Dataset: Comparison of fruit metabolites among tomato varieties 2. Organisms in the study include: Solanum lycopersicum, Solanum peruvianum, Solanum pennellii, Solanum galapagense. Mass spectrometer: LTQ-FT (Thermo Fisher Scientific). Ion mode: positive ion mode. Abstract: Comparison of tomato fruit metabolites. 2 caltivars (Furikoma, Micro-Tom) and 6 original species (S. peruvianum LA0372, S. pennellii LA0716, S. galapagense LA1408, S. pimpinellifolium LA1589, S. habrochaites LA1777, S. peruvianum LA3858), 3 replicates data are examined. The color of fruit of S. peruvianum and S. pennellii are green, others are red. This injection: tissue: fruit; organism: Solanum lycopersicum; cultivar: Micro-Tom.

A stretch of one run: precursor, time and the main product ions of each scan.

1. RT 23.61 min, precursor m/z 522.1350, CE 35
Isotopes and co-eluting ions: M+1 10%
  153.0896 | 5
  195.2259 | 3
  273.0950 | 67
  274.1103 | 100
  297.1445 | 3
  298.0693 | 5
  315.0876 | 5
  316.1408 | 11
  340.1739 | 5
  382.1071 | 11
  384.1433 | 3
  441.1705 | 4
  486.0991 | 11
  504.0226 | 27

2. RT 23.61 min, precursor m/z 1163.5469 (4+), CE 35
  1123.8584 | 8
  1126.5427 | 8
  1128.1052 | 14
  1130.9836 | 18
  1135.3661 | 41
  1400.0122 | 13
  1419.6205 | 16
  1437.7499 | 33
  1457.1979 | 9
  1470.1556 | 27
  1475.5363 | 44
  1476.2529 | 100
  1507.5367 | 9
  1513.3698 | 73

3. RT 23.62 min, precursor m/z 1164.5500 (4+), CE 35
  1102.8982 | 9
  1126.6572 | 9
  1131.1304 | 20
  1135.1812 | 10
  1135.7896 | 19
  1400.4364 | 9
  1432.1871 | 9
  1438.4711 | 16
  1470.3280 | 24
  1475.6754 | 26
  1476.5349 | 100
  1507.7369 | 9
  1513.5299 | 28
  1514.2721 | 16

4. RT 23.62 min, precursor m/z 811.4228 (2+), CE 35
  666.2079 | 13
  680.2577 | 50
  680.9855 | 15
  722.7652 | 11
  728.1229 | 7
  736.7474 | 100
  737.4620 | 30
  788.3384 | 18
  789.0342 | 7
  793.5287 | 9
  1066.4507 | 8
  1164.6716 | 9
  1165.5265 | 16
  1222.5002 | 8

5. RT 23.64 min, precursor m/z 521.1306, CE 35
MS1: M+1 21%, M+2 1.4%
  153.1044 | 4
  195.1564 | 3
  273.0632 | 100
  297.1296 | 5
  315.0499 | 8
  339.1360 | 5
  381.0692 | 8
  383.1432 | 3
  485.1174 | 6
  503.0081 | 12

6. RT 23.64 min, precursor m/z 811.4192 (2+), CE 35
  666.2330 | 15
  680.1892 | 51
  680.9524 | 21
  722.8091 | 13
  736.7662 | 100
  737.4606 | 37
  788.5228 | 26
  793.4719 | 7
  794.2305 | 9
  802.1404 | 7
  1066.4517 | 7
  1164.6379 | 9
  1165.5453 | 18
  1222.5909 | 8

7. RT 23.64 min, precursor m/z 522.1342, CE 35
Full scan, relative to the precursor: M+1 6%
  152.9854 | 5
  273.1055 | 75
  274.1068 | 100
  298.1981 | 6
  315.1028 | 6
  316.1702 | 10
  340.1774 | 5
  360.0970 | 4
  382.1270 | 11
  384.1477 | 4
  441.1380 | 9
  486.0859 | 12
  503.1287 | 5
  504.0678 | 22

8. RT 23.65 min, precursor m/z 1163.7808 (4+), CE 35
  1126.7805 | 5
  1128.4319 | 11
  1131.0642 | 10
  1135.5464 | 23
  1381.7480 | 4
  1419.5706 | 12
  1438.1259 | 19
  1464.4742 | 5
  1470.4320 | 29
  1475.5128 | 14
  1476.5829 | 100
  1508.0673 | 6
  1513.5580 | 23
  1514.2507 | 18

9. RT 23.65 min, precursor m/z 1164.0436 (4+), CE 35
  1119.4797 | 15
  1126.3531 | 20
  1130.7711 | 33
  1135.2336 | 64
  1419.3214 | 18
  1432.2103 | 12
  1437.7003 | 39
  1469.8729 | 24
  1475.5646 | 63
  1476.2561 | 82
  1501.9271 | 11
  1507.3727 | 23
  1513.1627 | 100
  1514.0588 | 31

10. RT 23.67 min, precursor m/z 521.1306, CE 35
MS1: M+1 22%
  153.1042 | 4
  195.0992 | 3
  273.0873 | 100
  297.1573 | 5
  315.0432 | 8
  339.1891 | 4
  381.1329 | 7
  383.1200 | 3
  484.9779 | 7
  502.9910 | 14

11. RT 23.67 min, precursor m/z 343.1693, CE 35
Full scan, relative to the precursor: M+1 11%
  198.1170 | 2
  222.1450 | 16
  254.0885 | 100
  325.1620 | 12

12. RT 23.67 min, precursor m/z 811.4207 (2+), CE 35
  666.1693 | 10
  679.8401 | 8
  680.4716 | 40
  722.8712 | 12
  728.0362 | 5
  736.9136 | 100
  788.3542 | 15
  789.0125 | 8
  793.6651 | 9
  802.2070 | 4
  1066.4243 | 7
  1164.6910 | 9
  1165.5016 | 13
  1222.5574 | 7

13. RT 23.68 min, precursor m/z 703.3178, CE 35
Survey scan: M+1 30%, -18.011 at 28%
  275.2200 | 13
  319.2901 | 14
  437.0886 | 15
  491.3802 | 13
  535.2148 | 16
  541.2582 | 16
  549.1234 | 21
  554.0322 | 12
  566.5433 | 12
  570.2455 | 14
  652.8469 | 17
  659.0148 | 12
  671.1917 | 79
  685.2827 | 100

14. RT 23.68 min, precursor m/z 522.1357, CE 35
  153.0783 | 4
  273.0521 | 70
  274.0496 | 100
  298.1387 | 7
  315.1633 | 4
  316.2188 | 12
  340.2288 | 5
  360.1507 | 4
  381.1926 | 4
  382.1835 | 11
  440.9927 | 11
  485.9817 | 14
  503.4819 | 7
  504.1703 | 28

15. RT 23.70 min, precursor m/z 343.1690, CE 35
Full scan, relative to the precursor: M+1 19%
  198.1404 | 2
  222.1250 | 16
  254.1250 | 100
  325.1071 | 13

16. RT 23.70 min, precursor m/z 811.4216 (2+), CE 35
  666.1943 | 11
  680.2759 | 53
  681.0637 | 11
  722.8389 | 15
  728.5002 | 5
  736.7750 | 100
  737.4841 | 33
  788.5335 | 18
  794.0604 | 10
  1066.4065 | 9
  1164.5574 | 9
  1165.5156 | 18
  1166.6008 | 7
  1222.4844 | 7

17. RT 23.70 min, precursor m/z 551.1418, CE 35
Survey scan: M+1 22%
  179.1265 | 4
  194.9910 | 3
  303.1225 | 100
  327.1878 | 5
  345.0597 | 10
  369.1801 | 5
  383.0164 | 4
  401.0992 | 2
  411.1393 | 7
  515.1342 | 7
  533.0073 | 19

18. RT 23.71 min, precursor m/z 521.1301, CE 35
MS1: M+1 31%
  153.0957 | 4
  195.0476 | 3
  273.0811 | 100
  297.1844 | 6
  315.1944 | 8
  339.1136 | 4
  381.1293 | 7
  383.0037 | 3
  484.9355 | 8
  503.0858 | 16

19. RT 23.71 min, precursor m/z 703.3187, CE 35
  223.2350 | 22
  375.3482 | 20
  383.4299 | 15
  420.0988 | 11
  507.0301 | 14
  515.2473 | 12
  538.8118 | 21
  545.0453 | 21
  615.3690 | 17
  659.6169 | 29
  667.2028 | 34
  671.2076 | 14
  676.2920 | 15
  685.2318 | 100

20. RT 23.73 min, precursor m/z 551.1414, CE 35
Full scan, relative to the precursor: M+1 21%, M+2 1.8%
  179.0960 | 3
  195.0420 | 2
  303.0792 | 100
  327.1588 | 5
  345.1765 | 9
  369.1547 | 5
  383.1746 | 4
  401.0546 | 3
  411.1812 | 6
  515.0068 | 9
  533.1052 | 17

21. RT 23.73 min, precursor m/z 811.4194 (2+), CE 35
  666.2429 | 11
  680.2505 | 54
  681.0275 | 18
  722.8281 | 17
  736.7963 | 100
  737.5214 | 41
  788.3047 | 26
  789.0892 | 8
  793.7431 | 15
  1066.4623 | 9
  1164.4905 | 8
  1165.5214 | 20
  1166.4663 | 8
  1222.5730 | 8

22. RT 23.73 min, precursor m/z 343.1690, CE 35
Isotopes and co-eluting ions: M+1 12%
  222.1761 | 16
  254.1163 | 100
  325.1088 | 12

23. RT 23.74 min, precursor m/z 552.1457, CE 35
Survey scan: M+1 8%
  179.1454 | 5
  195.1060 | 5
  303.1529 | 98
  304.1315 | 100
  327.1671 | 5
  328.2493 | 4
  345.1178 | 7
  346.1060 | 9
  370.1658 | 7
  411.1243 | 5
  412.1128 | 9
  516.0938 | 15
  533.2653 | 11
  534.0195 | 30

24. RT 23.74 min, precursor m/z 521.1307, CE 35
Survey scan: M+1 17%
  153.0845 | 4
  195.1215 | 3
  273.1022 | 100
  297.1724 | 5
  314.9936 | 8
  339.1496 | 5
  381.1580 | 7
  383.1399 | 2
  485.0377 | 8
  502.9808 | 16

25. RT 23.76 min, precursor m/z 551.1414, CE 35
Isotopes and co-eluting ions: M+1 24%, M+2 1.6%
  179.0573 | 3
  195.0465 | 3
  303.0461 | 100
  327.1947 | 5
  345.1511 | 8
  369.2029 | 4
  383.0261 | 3
  401.0839 | 3
  411.1631 | 7
  515.0221 | 7
  533.0225 | 17

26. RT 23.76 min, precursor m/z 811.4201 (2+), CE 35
  665.9781 | 7
  666.5839 | 15
  680.3204 | 54
  681.0609 | 14
  722.9327 | 19
  736.7593 | 100
  737.4725 | 39
  788.4988 | 27
  793.6384 | 9
  1066.4456 | 9
  1164.4644 | 8
  1165.4933 | 17
  1166.5211 | 7
  1222.5096 | 10

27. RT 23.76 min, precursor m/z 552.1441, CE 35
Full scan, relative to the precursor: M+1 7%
  179.0604 | 4
  195.0166 | 3
  303.1058 | 64
  304.0751 | 100
  327.1588 | 2
  328.1931 | 4
  345.1157 | 3
  346.1808 | 8
  369.2043 | 2
  370.2020 | 7
  384.1620 | 5
  412.1610 | 9
  516.1038 | 10
  533.9573 | 25

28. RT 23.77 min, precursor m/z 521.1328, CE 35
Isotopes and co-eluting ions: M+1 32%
  153.1175 | 5
  195.1500 | 3
  273.0617 | 100
  297.0851 | 4
  315.1455 | 9
  339.2091 | 3
  381.1315 | 8
  383.0811 | 2
  484.9161 | 7
  503.0259 | 20

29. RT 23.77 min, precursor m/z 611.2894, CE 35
  195.1244 | 13
  366.2464 | 11
  367.3409 | 13
  369.2308 | 12
  370.2453 | 11
  397.2373 | 37
  398.2611 | 60
  399.3077 | 93
  437.3022 | 10
  438.2762 | 12
  448.4025 | 23
  449.2632 | 65
  450.2060 | 100
  579.3432 | 45

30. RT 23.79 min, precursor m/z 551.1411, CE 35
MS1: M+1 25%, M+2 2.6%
  179.1058 | 4
  195.0688 | 3
  303.0768 | 100
  327.0677 | 5
  345.0480 | 9
  369.0872 | 5
  383.0498 | 3
  400.9791 | 3
  411.1974 | 6
  515.0695 | 8
  533.0485 | 18

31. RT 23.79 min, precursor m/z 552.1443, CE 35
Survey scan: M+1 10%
  303.0750 | 86
  304.0854 | 100
  327.0647 | 4
  328.1531 | 5
  345.1057 | 7
  346.1154 | 9
  370.1268 | 5
  384.1313 | 5
  402.0403 | 3
  411.4145 | 3
  412.2501 | 9
  516.0489 | 12
  532.9670 | 6
  534.0613 | 32

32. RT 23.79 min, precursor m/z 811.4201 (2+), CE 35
  666.4040 | 16
  680.2646 | 40
  680.9582 | 16
  722.8351 | 12
  736.3568 | 12
  737.0520 | 100
  788.2667 | 13
  788.9720 | 10
  794.0768 | 6
  1066.4402 | 6
  1164.5793 | 7
  1165.4988 | 19
  1166.4880 | 5
  1222.5670 | 8

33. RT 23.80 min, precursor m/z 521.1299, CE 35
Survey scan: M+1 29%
  153.1406 | 3
  195.0424 | 2
  273.0708 | 100
  297.1261 | 5
  315.1332 | 11
  339.0551 | 4
  369.0304 | 5
  381.1893 | 10
  398.9845 | 4
  484.9462 | 6
  502.9710 | 25

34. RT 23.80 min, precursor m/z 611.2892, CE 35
  195.1642 | 12
  196.1885 | 11
  303.1376 | 10
  367.1739 | 11
  370.2780 | 11
  397.3373 | 35
  398.3258 | 56
  399.2925 | 83
  438.2437 | 12
  448.1737 | 16
  449.2254 | 66
  450.3276 | 100
  579.3775 | 43
  593.1882 | 10

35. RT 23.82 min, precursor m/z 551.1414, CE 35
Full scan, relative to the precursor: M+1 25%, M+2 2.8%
  179.1354 | 4
  195.0648 | 3
  303.1375 | 100
  327.1270 | 5
  345.0597 | 9
  369.1754 | 5
  383.1320 | 4
  401.1447 | 3
  411.1101 | 7
  514.9758 | 9
  533.0416 | 19

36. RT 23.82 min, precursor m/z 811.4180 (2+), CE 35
  666.2671 | 13
  679.8898 | 13
  680.5294 | 44
  722.7929 | 14
  727.8281 | 4
  736.7703 | 100
  737.4623 | 33
  788.4732 | 22
  793.6102 | 10
  1066.5259 | 7
  1164.5786 | 7
  1165.5443 | 18
  1166.4635 | 5
  1222.5045 | 8

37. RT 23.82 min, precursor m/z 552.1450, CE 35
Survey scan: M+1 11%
  179.1020 | 5
  195.1654 | 4
  303.1285 | 100
  304.1081 | 98
  324.2620 | 5
  328.1803 | 5
  345.0599 | 8
  346.1080 | 9
  370.1326 | 6
  384.1617 | 5
  412.2411 | 7
  516.0530 | 16
  533.1945 | 13
  534.0353 | 29

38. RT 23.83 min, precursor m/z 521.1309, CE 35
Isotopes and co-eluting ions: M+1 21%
  195.1134 | 2
  273.0721 | 100
  297.1710 | 3
  315.1192 | 10
  339.0897 | 3
  369.0620 | 10
  381.0583 | 11
  399.0771 | 5
  485.0140 | 9
  503.0060 | 38

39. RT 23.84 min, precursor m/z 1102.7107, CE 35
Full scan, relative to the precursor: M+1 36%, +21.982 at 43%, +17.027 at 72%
  485.3120 | 19
  486.3599 | 17
  487.2949 | 4
  607.4532 | 6
  608.3160 | 5
  647.2567 | 10
  648.3039 | 30
  665.2687 | 60
  666.2222 | 100
  892.4330 | 7
  893.3304 | 11
  989.3469 | 7
  1044.5391 | 26
  1084.6101 | 42

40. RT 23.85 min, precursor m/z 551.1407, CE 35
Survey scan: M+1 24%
  179.1247 | 4
  195.0197 | 4
  303.1386 | 100
  327.2173 | 6
  345.0138 | 13
  369.0736 | 5
  383.0752 | 4
  401.0981 | 3
  411.1166 | 7
  515.1318 | 12
  532.9669 | 26

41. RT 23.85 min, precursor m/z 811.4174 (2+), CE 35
  665.9977 | 5
  666.6443 | 13
  680.2485 | 55
  680.9861 | 17
  723.0658 | 15
  736.7755 | 100
  737.4949 | 30
  788.5053 | 23
  793.4431 | 7
  794.1772 | 8
  1066.4668 | 5
  1164.6520 | 10
  1165.5713 | 17
  1222.4314 | 9

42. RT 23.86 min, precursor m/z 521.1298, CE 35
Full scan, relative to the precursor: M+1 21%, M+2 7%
  195.1463 | 3
  273.0552 | 100
  297.1370 | 4
  315.1830 | 12
  339.1260 | 4
  368.9761 | 11
  381.0377 | 12
  383.0786 | 3
  399.0293 | 7
  484.9269 | 8
  503.0153 | 45

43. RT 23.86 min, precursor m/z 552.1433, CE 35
  195.1159 | 6
  303.1012 | 98
  304.1231 | 100
  324.2527 | 16
  327.2070 | 8
  328.1841 | 7
  345.1451 | 9
  346.0876 | 15
  370.1043 | 7
  383.1300 | 5
  412.1494 | 13
  515.9777 | 24
  533.1929 | 21
  534.1369 | 62

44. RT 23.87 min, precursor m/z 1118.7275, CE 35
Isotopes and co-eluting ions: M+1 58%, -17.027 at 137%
  634.4587 | 24
  758.4038 | 9
  760.0918 | 15
  809.5142 | 19
  827.3618 | 32
  920.3032 | 7
  956.5150 | 37
  989.5461 | 22
  1022.4573 | 16
  1043.1060 | 23
  1082.1395 | 14
  1086.5151 | 100

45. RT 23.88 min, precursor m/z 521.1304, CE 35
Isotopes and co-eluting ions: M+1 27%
  195.0364 | 4
  273.0853 | 100
  285.1202 | 3
  297.1514 | 5
  315.1093 | 14
  339.1614 | 4
  369.0069 | 13
  381.1688 | 17
  383.1924 | 2
  399.1109 | 7
  485.0460 | 12
  502.9950 | 49

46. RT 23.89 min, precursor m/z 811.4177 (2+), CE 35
  666.5056 | 15
  680.2534 | 47
  680.9366 | 12
  723.0241 | 17
  728.0580 | 8
  736.7181 | 100
  737.4550 | 36
  788.4922 | 24
  793.9534 | 8
  1066.4312 | 7
  1164.5692 | 7
  1165.5432 | 17
  1166.5406 | 7
  1222.5858 | 8

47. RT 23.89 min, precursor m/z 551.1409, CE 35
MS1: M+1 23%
  179.0778 | 3
  195.0938 | 6
  303.0817 | 100
  327.0565 | 9
  345.0742 | 26
  365.0593 | 2
  369.2461 | 8
  383.1831 | 6
  401.0284 | 3
  411.1159 | 15
  471.3599 | 2
  497.1618 | 2
  514.9759 | 23
  533.0624 | 79

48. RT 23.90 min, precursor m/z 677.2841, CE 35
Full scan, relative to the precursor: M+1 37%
  375.2620 | 6
  391.4252 | 6
  440.0277 | 6
  522.5666 | 5
  538.4384 | 6
  547.9832 | 16
  577.6436 | 5
  604.5437 | 14
  617.1480 | 7
  627.0267 | 7
  633.2136 | 6
  641.4320 | 10
  659.0089 | 100
  659.7970 | 11

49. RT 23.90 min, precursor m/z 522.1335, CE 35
  195.0706 | 8
  273.0837 | 68
  274.0925 | 99
  298.2158 | 7
  315.1716 | 7
  316.1422 | 15
  340.2214 | 8
  369.4128 | 6
  370.1037 | 11
  382.1366 | 30
  399.8347 | 7
  440.9176 | 4
  485.9727 | 26
  504.0219 | 100

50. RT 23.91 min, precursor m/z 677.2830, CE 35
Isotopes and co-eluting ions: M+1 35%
  216.0690 | 3
  297.9086 | 3
  347.2168 | 4
  411.2650 | 4
  429.3341 | 4
  489.4446 | 4
  578.3575 | 5
  633.2384 | 9
  641.4188 | 9
  645.1592 | 7
  646.1202 | 4
  654.1830 | 4
  659.1773 | 100
  660.6534 | 4

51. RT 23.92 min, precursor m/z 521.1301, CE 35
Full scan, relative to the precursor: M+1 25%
  195.1383 | 5
  273.0858 | 100
  297.1605 | 6
  315.1189 | 18
  339.1510 | 5
  368.9647 | 8
  381.0823 | 16
  383.1313 | 5
  399.0079 | 6
  484.9710 | 16
  503.0797 | 59

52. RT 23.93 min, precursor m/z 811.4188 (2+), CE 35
  666.2051 | 13
  680.2592 | 53
  680.9325 | 13
  722.7642 | 15
  728.0108 | 7
  736.7875 | 100
  737.4958 | 44
  788.3404 | 23
  789.0659 | 8
  794.0113 | 8
  1066.4102 | 8
  1164.5582 | 7
  1165.5446 | 19
  1222.5176 | 10

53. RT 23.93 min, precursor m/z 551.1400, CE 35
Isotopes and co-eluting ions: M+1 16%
  179.1170 | 3
  195.0840 | 7
  303.0911 | 83
  327.0562 | 10
  345.1528 | 27
  369.2180 | 9
  383.0778 | 7
  389.8474 | 2
  411.1742 | 17
  497.0146 | 2
  514.9440 | 31
  532.9944 | 100

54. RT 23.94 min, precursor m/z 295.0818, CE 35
  176.0611 | 9
  196.0413 | 32
  215.0929 | 4
  220.0465 | 2
  233.0823 | 4
  235.0638 | 3
  240.0710 | 2
  248.0749 | 4
  249.1143 | 11
  250.1944 | 6
  253.1729 | 4
  260.1701 | 3
  275.1288 | 8
  277.9967 | 100

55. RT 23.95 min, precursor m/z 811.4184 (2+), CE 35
  666.3856 | 13
  680.4543 | 52
  723.1407 | 11
  728.4658 | 4
  736.9311 | 100
  737.9038 | 6
  788.3082 | 20
  789.1546 | 5
  793.6332 | 8
  1066.4642 | 6
  1164.4766 | 7
  1165.5461 | 16
  1166.4897 | 4
  1222.4801 | 7

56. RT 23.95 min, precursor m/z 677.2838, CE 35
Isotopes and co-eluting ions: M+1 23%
  249.1713 | 7
  273.1590 | 7
  335.1355 | 7
  408.7430 | 8
  486.9629 | 7
  500.1770 | 10
  515.2897 | 22
  541.5372 | 9
  599.3588 | 9
  630.8240 | 15
  641.0115 | 14
  645.2815 | 7
  647.5937 | 7
  659.1043 | 100

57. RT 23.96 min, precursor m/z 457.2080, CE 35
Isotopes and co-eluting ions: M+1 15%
  191.1534 | 41
  209.1087 | 100
  295.0330 | 6
  332.3830 | 5
  375.7030 | 6
  377.2555 | 5
  412.2914 | 5
  413.2795 | 6
  416.7642 | 9
  421.0622 | 7
  422.5153 | 5
  434.6607 | 12
  439.1733 | 25
  447.7131 | 18

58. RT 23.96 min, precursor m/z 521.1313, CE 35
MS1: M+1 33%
  153.0368 | 2
  195.1383 | 5
  273.0825 | 100
  297.1846 | 10
  315.0421 | 23
  339.1055 | 7
  363.1180 | 3
  369.0546 | 9
  381.1707 | 18
  383.0486 | 5
  398.9788 | 4
  467.1184 | 2
  484.9512 | 16
  503.0204 | 57

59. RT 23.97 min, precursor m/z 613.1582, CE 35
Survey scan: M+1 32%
  195.0705 | 16
  289.1080 | 17
  324.9565 | 18
  331.1573 | 33
  367.0660 | 10
  397.0893 | 19
  398.1685 | 17
  399.2775 | 32
  400.3383 | 26
  448.2093 | 57
  450.2859 | 29
  451.2609 | 43
  580.3766 | 15
  594.9278 | 100

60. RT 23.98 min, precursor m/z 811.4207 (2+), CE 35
  666.4504 | 17
  680.2224 | 50
  680.9299 | 13
  722.9855 | 15
  736.7800 | 100
  737.4963 | 29
  788.4559 | 24
  794.0146 | 10
  1065.2958 | 5
  1066.4310 | 8
  1164.4987 | 6
  1165.4952 | 18
  1166.5111 | 6
  1222.5326 | 8

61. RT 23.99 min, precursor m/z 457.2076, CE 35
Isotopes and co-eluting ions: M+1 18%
  163.1651 | 6
  184.0774 | 13
  191.1884 | 27
  209.0997 | 100
  308.1417 | 9
  336.3960 | 8
  367.2851 | 14
  379.4175 | 8
  395.8425 | 10
  397.8585 | 12
  411.0424 | 6
  413.1375 | 7
  438.7754 | 9
  439.4149 | 18

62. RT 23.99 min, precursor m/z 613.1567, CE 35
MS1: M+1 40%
  289.1621 | 11
  325.0817 | 18
  331.0369 | 33
  397.1403 | 19
  398.2479 | 21
  399.3398 | 31
  400.2521 | 17
  433.1469 | 14
  448.1882 | 60
  450.2695 | 32
  451.2166 | 41
  577.0242 | 10
  580.1472 | 13
  594.9626 | 100

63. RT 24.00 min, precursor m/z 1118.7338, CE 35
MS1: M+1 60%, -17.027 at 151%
  416.9632 | 39
  494.2580 | 95
  500.6022 | 33
  512.3017 | 53
  776.6272 | 52
  784.4769 | 49
  870.3174 | 64
  874.5239 | 73
  924.1674 | 35
  961.4409 | 73
  1068.3071 | 47
  1074.5892 | 100
  1100.1780 | 76

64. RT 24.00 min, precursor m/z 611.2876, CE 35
  195.0782 | 11
  196.1216 | 9
  366.1792 | 10
  367.1905 | 9
  370.2723 | 9
  397.2363 | 33
  398.2319 | 56
  399.2711 | 81
  437.1537 | 9
  438.1386 | 10
  448.2170 | 17
  449.2170 | 56
  450.2040 | 100
  579.1931 | 40

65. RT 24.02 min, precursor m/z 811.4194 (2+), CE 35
  666.5353 | 14
  680.3664 | 64
  723.1000 | 13
  727.8187 | 5
  736.7816 | 100
  737.4931 | 34
  788.6199 | 20
  793.7366 | 9
  1065.4626 | 5
  1066.5635 | 8
  1164.5192 | 8
  1165.5251 | 18
  1166.5298 | 7
  1222.5166 | 9

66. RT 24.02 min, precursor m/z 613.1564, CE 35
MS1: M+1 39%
  289.0835 | 19
  331.2078 | 30
  397.1270 | 25
  398.1459 | 26
  399.1641 | 34
  400.2335 | 32
  433.0027 | 13
  448.1845 | 80
  449.2916 | 16
  450.3351 | 44
  451.2303 | 37
  580.2953 | 18
  594.4010 | 20
  595.0353 | 100

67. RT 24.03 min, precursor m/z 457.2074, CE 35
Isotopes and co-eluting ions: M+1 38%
  184.1130 | 16
  209.1933 | 100
  293.2537 | 9
  357.2710 | 7
  366.8985 | 6
  373.6871 | 10
  392.7632 | 17
  398.4699 | 13
  408.9554 | 13
  411.2148 | 6
  413.1029 | 19
  435.4001 | 9
  439.0755 | 27
  447.8811 | 11

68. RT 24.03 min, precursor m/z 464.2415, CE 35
  184.0453 | 100
  446.2810 | 51

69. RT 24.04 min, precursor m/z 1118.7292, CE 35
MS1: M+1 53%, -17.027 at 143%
  489.9254 | 13
  514.3766 | 9
  625.9219 | 24
  764.2434 | 30
  942.4937 | 36
  955.9933 | 30
  956.8025 | 10
  989.2266 | 16
  1015.9895 | 100
  1068.3210 | 63
  1076.4348 | 41
  1100.1675 | 20

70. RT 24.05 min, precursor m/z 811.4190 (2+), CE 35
  666.2752 | 13
  680.3769 | 66
  723.1123 | 15
  728.6130 | 5
  736.8047 | 100
  737.4406 | 34
  788.5116 | 22
  793.5477 | 9
  1065.4312 | 5
  1066.4381 | 8
  1164.5079 | 8
  1165.5627 | 21
  1166.5194 | 7
  1222.4824 | 8

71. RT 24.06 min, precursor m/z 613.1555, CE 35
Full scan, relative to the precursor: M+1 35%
  289.2095 | 16
  325.0784 | 23
  331.2080 | 31
  367.3054 | 17
  397.1368 | 16
  398.2325 | 30
  399.2145 | 35
  400.2780 | 24
  448.2468 | 93
  450.3547 | 40
  451.2727 | 54
  580.2075 | 26
  594.4341 | 19
  595.1439 | 100

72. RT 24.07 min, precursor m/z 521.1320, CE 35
  195.1446 | 3
  273.1646 | 100
  297.0778 | 5
  315.0651 | 8
  339.1526 | 4
  381.1406 | 6
  383.0707 | 3
  485.0780 | 6
  503.0292 | 17

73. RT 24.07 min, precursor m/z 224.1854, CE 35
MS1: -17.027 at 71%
  98.0015 | 11
  134.9938 | 6
  160.9478 | 8
  168.1801 | 4
  180.0413 | 4
  182.1099 | 24
  183.0173 | 78
  188.0814 | 4
  189.0569 | 6
  193.0586 | 4
  195.9265 | 9
  201.1357 | 6
  207.1288 | 100
  208.1166 | 46

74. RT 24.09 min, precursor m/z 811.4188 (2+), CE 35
  666.2335 | 15
  680.2208 | 52
  680.9783 | 18
  722.8027 | 14
  723.5814 | 5
  736.7143 | 100
  737.4870 | 36
  788.5638 | 22
  794.0142 | 10
  1066.4264 | 6
  1164.5048 | 9
  1165.4487 | 20
  1166.4623 | 7
  1222.5276 | 9

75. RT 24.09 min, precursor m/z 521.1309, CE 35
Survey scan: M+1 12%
  273.0925 | 100
  297.1695 | 4
  315.0727 | 7
  339.1578 | 4
  381.1271 | 6
  383.1145 | 3
  485.0694 | 5
  503.0121 | 14

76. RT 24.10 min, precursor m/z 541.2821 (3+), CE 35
  491.3692 | 13
  498.0242 | 4
  509.6910 | 9
  525.6452 | 6
  582.8587 | 3
  679.7924 | 3
  680.4096 | 3
  736.5327 | 100
  737.5181 | 2

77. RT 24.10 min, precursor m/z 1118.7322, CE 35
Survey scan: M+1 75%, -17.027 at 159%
  359.1229 | 29
  488.2222 | 37
  578.3008 | 27
  589.5365 | 12
  651.6371 | 24
  777.4698 | 51
  1065.5315 | 24
  1074.2192 | 42
  1086.6669 | 11
  1100.4891 | 100

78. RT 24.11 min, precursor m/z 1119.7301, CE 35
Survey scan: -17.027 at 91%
  449.1383 | 24
  479.2158 | 20
  696.8271 | 21
  728.6233 | 53
  729.8455 | 15
  777.4472 | 35
  811.2947 | 45
  875.0345 | 63
  983.4396 | 32
  1000.7081 | 46
  1021.0903 | 79
  1069.3132 | 27
  1076.1633 | 20
  1101.5437 | 100

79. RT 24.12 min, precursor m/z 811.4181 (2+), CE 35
  666.3148 | 17
  680.4327 | 84
  722.9919 | 19
  728.5757 | 7
  736.7759 | 100
  737.4562 | 36
  788.5919 | 25
  793.3557 | 6
  794.0611 | 7
  1066.4421 | 8
  1164.4712 | 9
  1165.5405 | 21
  1166.5129 | 8
  1222.5386 | 10

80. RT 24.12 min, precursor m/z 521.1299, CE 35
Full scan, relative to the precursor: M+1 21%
  195.1181 | 2
  273.0857 | 100
  297.1444 | 4
  315.0976 | 6
  339.2319 | 4
  381.1751 | 6
  383.0241 | 3
  485.0275 | 5
  503.0476 | 17

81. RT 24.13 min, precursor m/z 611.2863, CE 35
  195.0562 | 16
  196.1335 | 10
  237.2306 | 8
  366.2100 | 11
  367.2487 | 9
  370.2921 | 10
  397.2490 | 32
  398.2427 | 51
  399.2360 | 82
  438.2171 | 12
  448.2289 | 19
  449.2535 | 61
  450.2060 | 100
  579.2805 | 42

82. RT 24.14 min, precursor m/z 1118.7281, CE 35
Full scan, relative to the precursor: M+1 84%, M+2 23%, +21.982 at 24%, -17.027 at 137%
  356.1379 | 49
  500.2876 | 64
  631.5557 | 53
  666.3792 | 80
  855.8291 | 29
  956.5576 | 65
  1064.1455 | 100
  1079.5365 | 88
  1100.1691 | 33

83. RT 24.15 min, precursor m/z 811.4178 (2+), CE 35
  666.1537 | 11
  680.2689 | 34
  680.9894 | 11
  722.8246 | 11
  723.4473 | 4
  736.9666 | 100
  788.4955 | 17
  793.5480 | 6
  802.1341 | 6
  1066.4573 | 8
  1164.4576 | 9
  1165.5339 | 14
  1166.5404 | 6
  1222.5801 | 6

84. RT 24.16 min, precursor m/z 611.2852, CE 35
  195.0793 | 12
  196.0719 | 8
  366.2831 | 11
  367.3532 | 13
  369.2772 | 11
  397.2292 | 32
  398.2083 | 55
  399.2242 | 96
  437.1581 | 8
  438.2676 | 14
  448.1405 | 16
  449.1851 | 60
  450.2164 | 100
  579.2151 | 51

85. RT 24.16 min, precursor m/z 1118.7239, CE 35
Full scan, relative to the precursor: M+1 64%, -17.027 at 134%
  582.1703 | 25
  624.3964 | 38
  630.3702 | 36
  664.5442 | 33
  703.4216 | 24
  734.0759 | 98
  745.1495 | 47
  752.6916 | 73
  876.5005 | 74
  1038.3589 | 42
  1082.6782 | 29
  1100.5161 | 100

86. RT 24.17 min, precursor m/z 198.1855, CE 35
  69.0626 | 54
  79.0763 | 28
  81.0429 | 55
  93.1205 | 44
  97.1262 | 100
  100.1093 | 37
  107.1216 | 51
  111.1505 | 38
  114.0766 | 18
  121.1263 | 67
  125.1415 | 21
  135.1766 | 15
  163.2101 | 20
  180.1755 | 25

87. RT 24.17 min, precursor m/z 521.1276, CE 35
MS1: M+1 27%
  153.1158 | 3
  195.1183 | 3
  273.0912 | 100
  297.1366 | 5
  315.1382 | 8
  338.9937 | 3
  381.2100 | 7
  383.2338 | 3
  485.0169 | 6
  503.0065 | 18

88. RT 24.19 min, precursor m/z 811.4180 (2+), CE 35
  666.2585 | 14
  679.8216 | 10
  680.5077 | 63
  722.7766 | 15
  728.0737 | 7
  736.7754 | 100
  737.5159 | 46
  788.5498 | 27
  793.7079 | 8
  1066.4716 | 9
  1164.6438 | 10
  1165.5278 | 24
  1166.4352 | 10
  1222.5049 | 10

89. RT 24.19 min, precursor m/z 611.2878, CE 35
  195.0725 | 14
  196.1265 | 10
  367.2534 | 10
  369.2847 | 9
  370.2795 | 10
  397.2137 | 35
  398.2568 | 65
  399.2632 | 76
  438.2106 | 11
  448.1672 | 15
  449.2515 | 64
  450.2515 | 100
  578.8181 | 10
  579.4456 | 29

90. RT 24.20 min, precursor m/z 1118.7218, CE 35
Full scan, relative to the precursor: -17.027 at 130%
  525.2930 | 51
  739.5121 | 34
  794.0243 | 55
  834.0520 | 57
  858.5858 | 57
  884.1685 | 56
  888.6766 | 34
  906.6133 | 21
  956.6354 | 51
  989.1569 | 39
  1044.5149 | 81
  1074.0802 | 100
  1085.4436 | 36
  1100.4421 | 79

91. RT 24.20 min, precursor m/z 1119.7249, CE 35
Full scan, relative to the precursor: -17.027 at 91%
  434.2870 | 32
  674.3034 | 38
  682.3383 | 22
  793.3742 | 37
  903.2897 | 24
  906.8651 | 21
  910.8309 | 31
  956.2987 | 30
  957.3480 | 81
  1046.8595 | 21
  1065.5100 | 75
  1074.0090 | 23
  1075.3987 | 100
  1083.3015 | 87
